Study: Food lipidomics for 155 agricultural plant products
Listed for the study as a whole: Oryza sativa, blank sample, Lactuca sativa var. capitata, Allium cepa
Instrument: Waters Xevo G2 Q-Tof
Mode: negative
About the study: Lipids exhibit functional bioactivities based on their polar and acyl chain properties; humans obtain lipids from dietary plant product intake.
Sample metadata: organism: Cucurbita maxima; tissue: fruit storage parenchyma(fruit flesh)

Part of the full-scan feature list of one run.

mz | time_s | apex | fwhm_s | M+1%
184.920 | 804 | 4.1e2 | 2 | -
223.796 | 804 | 2.6e2 | 2 | -
146.938 | 804 | 2.1e2 | 2 | -
137.011 | 804 | 2.5e2 | 2 | -
174.955 | 805 | 3.9e2 | 3 | -
146.963 | 805 | 2.9e2 | 2 | -
280.817 | 805 | 2.8e2 | 1 | -
671.464 | 805 | 2.2e2 | 3 | -
166.912 | 806 | 3.8e2 | 1 | -
203.941 | 806 | 3.0e2 | 2 | -
123.057 | 806 | 3.3e2 | 2 | -
671.473 | 806 | 2.5e2 | 2 | -
174.957 | 807 | 2.8e2 | 3 | -
171.957 | 807 | 2.7e2 | 3 | -
160.843 | 807 | 4.5e2 | 2 | -
189.858 | 807 | 1.9e2 | 2 | -
137.010 | 807 | 3.2e2 | 1 | -
691.431 | 807 | 5.1e2 | 2 | -
210.953 | 808 | 6.8e2 | 5 | -
136.865 | 808 | 4.7e2 | 4 | -
162.840 | 809 | 3.4e2 | 5 | -
295.043 | 809 | 2.0e2 | 3 | -
280.739 | 810 | 4.2e2 | 1 | -
320.712 | 810 | 2.9e2 | 4 | -
130.967 | 810 | 2.6e2 | 3 | -
221.842 | 810 | 2.0e2 | 3 | -
225.793 | 810 | 1.9e2 | 3 | -
251.991 | 810 | 1.8e2 | 3 | -
187.861 | 810 | 3.9e2 | 2 | -
168.908 | 810 | 3.3e2 | 1 | -
205.935 | 810 | 2.7e2 | 4 | -
276.746 | 810 | 3.4e2 | 2 | -
148.053 | 810 | 3.2e2 | 2 | -
203.938 | 810 | 3.2e2 | 2 | -
123.056 | 810 | 2.4e2 | 1 | -
278.736 | 810 | 5.6e2 | 2 | -
174.958 | 810 | 2.6e2 | 2 | -
166.910 | 811 | 5.4e2 | 2 | -
228.978 | 811 | 4.2e2 | 5 | -
693.433 | 811 | 2.6e2 | 1 | -
162.845 | 811 | 2.0e2 | 2 | -
224.952 | 811 | 1.8e2 | 2 | -
106.042 | 811 | 3.4e2 | 3 | -
691.428 | 812 | 4.7e2 | 2 | -
252.996 | 812 | 2.8e2 | 2 | -
142.881 | 812 | 3.0e2 | 2 | -
168.903 | 812 | 3.6e2 | 2 | -
228.984 | 812 | 3.4e2 | 3 | -
206.973 | 813 | 3.1e2 | 1 | -
178.972 | 813 | 2.5e2 | 1 | -
144.882 | 813 | 2.5e2 | 2 | -
276.744 | 813 | 3.3e2 | 2 | -
318.719 | 813 | 2.0e2 | 1 | -
221.840 | 813 | 1.9e2 | 1 | -
693.450 | 814 | 2.2e2 | 2 | 33
276.741 | 814 | 5.6e2 | 2 | -
187.864 | 814 | 2.9e2 | 3 | -
230.766 | 814 | 4.6e2 | 2 | -
206.979 | 814 | 3.2e2 | 2 | -
184.917 | 814 | 3.0e2 | 6 | -
234.767 | 815 | 5.2e2 | 3 | -
168.909 | 815 | 4.7e2 | 2 | -
256.964 | 815 | 3.0e2 | 2 | -
669.458 | 815 | 4.8e2 | 7 | -
230.769 | 815 | 3.9e2 | 3 | -
189.860 | 816 | 4.0e2 | 2 | -
210.898 | 816 | 3.3e2 | 5 | -
670.445 | 816 | 3.3e2 | 3 | -
203.940 | 816 | 3.3e2 | 2 | -
322.722 | 816 | 2.9e2 | 3 | -
223.800 | 816 | 2.3e2 | 2 | -
146.940 | 816 | 2.1e2 | 6 | -
691.430 | 816 | 1.9e2 | 1 | -
228.977 | 816 | 3.5e2 | 2 | -
206.974 | 816 | 3.0e2 | 2 | -
221.801 | 817 | 2.3e2 | 2 | -
174.956 | 817 | 3.6e2 | 2 | -
341.049 | 817 | 2.0e2 | 2 | -
121.036 | 817 | 2.1e2 | 2 | -
137.009 | 818 | 2.6e2 | 3 | -
178.979 | 818 | 2.5e2 | 3 | -
278.739 | 818 | 4.7e2 | 5 | -
236.762 | 818 | 2.2e2 | 1 | -
210.951 | 819 | 7.0e2 | 7 | -
322.716 | 819 | 3.5e2 | 2 | -
691.429 | 819 | 2.0e2 | 1 | -
187.864 | 819 | 2.9e2 | 4 | -
230.975 | 819 | 2.2e2 | 1 | -
691.442 | 820 | 2.6e2 | 1 | -
232.763 | 820 | 7.0e2 | 2 | -
669.451 | 820 | 3.6e2 | 8 | -
205.936 | 820 | 6.4e2 | 2 | -
102.948 | 820 | 3.3e2 | 2 | -
174.954 | 820 | 2.2e2 | 2 | -
212.895 | 821 | 3.7e2 | 1 | -
160.842 | 821 | 2.8e2 | 1 | -
230.770 | 821 | 4.5e2 | 2 | -
322.718 | 821 | 3.2e2 | 3 | -
230.765 | 821 | 3.5e2 | 4 | -
274.745 | 821 | 2.9e2 | 1 | -
123.902 | 821 | 2.2e2 | 1 | -
182.840 | 821 | 2.1e2 | 1 | -
320.719 | 821 | 2.6e2 | 1 | -
203.939 | 822 | 3.6e2 | 4 | -
691.435 | 822 | 2.3e2 | 2 | -
228.979 | 822 | 6.4e2 | 2 | -
212.898 | 822 | 3.2e2 | 2 | -
671.463 | 822 | 2.6e2 | 4 | -
187.857 | 822 | 2.5e2 | 2 | -
144.884 | 823 | 2.8e2 | 2 | -
278.738 | 823 | 4.8e2 | 2 | -
252.999 | 823 | 3.5e2 | 3 | -
125.901 | 823 | 2.1e2 | 2 | -
146.941 | 824 | 2.2e2 | 2 | -
228.982 | 824 | 3.2e2 | 1 | -
210.953 | 824 | 5.4e2 | 3 | -
223.796 | 824 | 2.6e2 | 1 | -
112.997 | 824 | 2.6e2 | 2 | -
324.719 | 824 | 2.2e2 | 1 | -
107.027 | 825 | 1.8e2 | 2 | -
320.721 | 825 | 3.9e2 | 2 | -
174.958 | 825 | 3.4e2 | 4 | -
106.042 | 825 | 2.4e2 | 2 | -
189.860 | 826 | 2.7e2 | 4 | -
236.760 | 826 | 2.3e2 | 3 | -
322.718 | 826 | 3.0e2 | 4 | -
256.955 | 826 | 2.7e2 | 7 | -
178.979 | 827 | 3.4e2 | 2 | -
206.975 | 827 | 5.1e2 | 3 | -
691.440 | 827 | 2.4e2 | 3 | -
210.950 | 827 | 6.8e2 | 5 | -
324.717 | 827 | 2.6e2 | 2 | -
146.966 | 827 | 2.3e2 | 3 | -
123.056 | 827 | 2.0e2 | 3 | -
341.048 | 828 | 3.3e2 | 4 | -
669.455 | 828 | 5.5e2 | 2 | -
230.768 | 828 | 2.8e2 | 2 | -
203.943 | 828 | 2.4e2 | 1 | -
168.887 | 828 | 6.2e2 | 1 | -
174.961 | 828 | 3.7e2 | 3 | -
278.745 | 828 | 3.0e2 | 2 | -
142.882 | 828 | 2.1e2 | 10 | -
671.479 | 829 | 4.3e2 | 3 | -
137.009 | 829 | 3.0e2 | 4 | -
274.742 | 829 | 2.1e2 | 2 | -
127.054 | 829 | 2.0e2 | 1 | -
168.904 | 829 | 2.7e2 | 3 | -
221.844 | 829 | 2.1e2 | 2 | -
228.976 | 830 | 2.9e2 | 2 | -
320.724 | 830 | 3.0e2 | 2 | -
146.936 | 830 | 3.2e2 | 2 | -
143.863 | 830 | 2.3e2 | 2 | -
168.910 | 831 | 2.6e2 | 3 | -
693.455 | 831 | 2.5e2 | 3 | -
228.978 | 831 | 2.9e2 | 4 | -
174.957 | 831 | 2.3e2 | 1 | -
166.904 | 831 | 5.8e2 | 1 | -
278.740 | 831 | 3.6e2 | 3 | -
276.741 | 832 | 6.5e2 | 6 | -
187.862 | 832 | 5.1e2 | 4 | -
234.761 | 832 | 3.5e2 | 2 | -
691.441 | 832 | 2.3e2 | 4 | -
162.842 | 832 | 3.2e2 | 1 | -
168.889 | 832 | 3.2e2 | 1 | -
189.860 | 832 | 2.7e2 | 6 | -
210.946 | 832 | 5.2e2 | 2 | -
123.057 | 832 | 3.3e2 | 3 | -
184.921 | 832 | 2.3e2 | 5 | -
180.843 | 832 | 5.7e2 | 1 | -
160.842 | 833 | 5.8e2 | 1 | -
280.739 | 833 | 3.3e2 | 2 | -
102.950 | 833 | 2.1e2 | 2 | -
205.939 | 833 | 2.6e2 | 2 | -
178.977 | 833 | 1.9e2 | 3 | -
187.858 | 834 | 5.5e2 | 1 | -
669.450 | 834 | 3.9e2 | 4 | -
109.040 | 834 | 6.1e2 | 2 | -
322.719 | 834 | 3.2e2 | 4 | -
206.974 | 834 | 3.1e2 | 2 | -
276.736 | 835 | 4.2e2 | 1 | -
278.731 | 835 | 3.4e2 | 3 | -
219.846 | 836 | 3.0e2 | 3 | -
670.444 | 836 | 2.5e2 | 2 | -
166.909 | 836 | 3.4e2 | 2 | -
142.885 | 836 | 2.9e2 | 1 | -
136.861 | 836 | 5.0e2 | 2 | -
143.866 | 836 | 1.8e2 | 2 | -
123.901 | 837 | 2.5e2 | 2 | -
228.982 | 837 | 5.5e2 | 1 | -
322.714 | 837 | 4.2e2 | 5 | -
232.762 | 837 | 3.8e2 | 2 | -
669.464 | 837 | 2.5e2 | 1 | -
691.439 | 838 | 2.6e2 | 2 | -
160.838 | 838 | 5.7e2 | 2 | -
276.739 | 838 | 3.3e2 | 3 | -
137.011 | 838 | 2.8e2 | 1 | -
141.865 | 838 | 2.5e2 | 1 | -
189.857 | 838 | 2.3e2 | 2 | -
219.852 | 839 | 2.6e2 | 2 | -
162.837 | 839 | 2.8e2 | 3 | -
